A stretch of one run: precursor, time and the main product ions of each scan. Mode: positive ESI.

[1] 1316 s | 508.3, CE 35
Dominant [> 30 %]: m/z 218.3, 219.2, 220.2, 464.3, 465.4, 466.3, 474.1, 492.1, 493.1
Intermediate [10–30 %]: m/z 217.3, 221.3, 463.3, 475.1, 491.4

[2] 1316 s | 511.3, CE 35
Dominant [> 30 %]: m/z 465.3, 466.3, 467.4
Intermediate [10–30 %]: m/z 492.4, 493.4
Minor [≤ 10 %]: m/z 220.3, 405.4, 422.5, 448.3, 475.9, 478.2, 479.3, 494.2, 502.5

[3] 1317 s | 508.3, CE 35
Dominant [> 30 %]: m/z 464.3, 465.5, 491.4
Intermediate [10–30 %]: m/z 219.2, 463.3, 472.9, 474.1, 490.7, 492.2, 499.8
Minor [≤ 10 %]: m/z 218.2, 297.2, 420.3, 477.2

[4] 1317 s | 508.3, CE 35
Dominant [> 30 %]: m/z 463.3, 490.3
Intermediate [10–30 %]: m/z 445.4, 462.2, 464.3, 473.0, 476.3
Minor [≤ 10 %]: m/z 219.2, 419.2, 455.1, 475.3, 489.3, 491.2, 498.9

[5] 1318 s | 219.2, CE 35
Dominant [> 30 %]: m/z 158.1, 159.2, 175.2, 176.2, 201.1
Intermediate [10–30 %]: m/z 109.1, 160.2, 173.1, 177.2, 183.2, 189.2, 209.9
Minor [≤ 10 %]: m/z 130.3, 131.1

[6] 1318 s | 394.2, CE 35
Dominant [> 30 %]: m/z 251.1, 252.1, 363.2, 377.0, 378.1
Intermediate [10–30 %]: m/z 250.1, 351.3, 359.0, 364.2, 376.3
Minor [≤ 10 %]: m/z 233.1, 341.2, 360.1, 379.3

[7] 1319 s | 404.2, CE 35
Dominant [> 30 %]: m/z 374.3, 388.0
Intermediate [10–30 %]: m/z 254.1, 255.1, 256.0, 257.1, 343.2, 361.2, 370.2, 373.3, 387.3
Minor [≤ 10 %]: m/z 238.2, 389.1, 396.8

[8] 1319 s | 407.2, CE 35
Dominant [> 30 %]: m/z 375.2, 388.4, 389.1
Intermediate [10–30 %]: m/z 255.1, 256.1, 353.1, 362.3, 371.1, 374.3, 390.4
Minor [≤ 10 %]: m/z 257.1, 344.1, 360.5, 398.4

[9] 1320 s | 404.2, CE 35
Dominant [> 30 %]: m/z 373.2, 387.1
Intermediate [10–30 %]: m/z 255.1, 256.1, 369.1, 372.4, 386.4
Minor [≤ 10 %]: m/z 237.1, 252.9, 254.1, 257.1, 359.4, 388.4, 396.0

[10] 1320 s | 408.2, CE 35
Dominant [> 30 %]: m/z 376.3, 390.0
Intermediate [10–30 %]: m/z 255.9, 257.0, 363.2, 372.3
Minor [≤ 10 %]: m/z 258.0, 345.3, 354.2, 362.2, 375.5, 391.3, 398.7, 399.4

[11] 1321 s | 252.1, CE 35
Dominant [> 30 %]: m/z 104.0, 234.0
Intermediate [10–30 %]: m/z 235.1
Minor [≤ 10 %]: m/z 86.0, 105.0, 131.1, 192.3

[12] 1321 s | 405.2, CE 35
Dominant [> 30 %]: m/z 375.3, 388.5, 389.1
Intermediate [10–30 %]: m/z 255.0, 256.0, 257.1, 343.1, 344.2, 361.2, 362.3, 371.2, 374.4, 390.1, 397.8

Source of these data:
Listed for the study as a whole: Medicago truncatula, blank sample
Mass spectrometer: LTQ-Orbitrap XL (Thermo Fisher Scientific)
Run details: treatment: 13C-labeled; tissue: shoot; cultivar: Jemalong A17; organism: Medicago truncatula
Study: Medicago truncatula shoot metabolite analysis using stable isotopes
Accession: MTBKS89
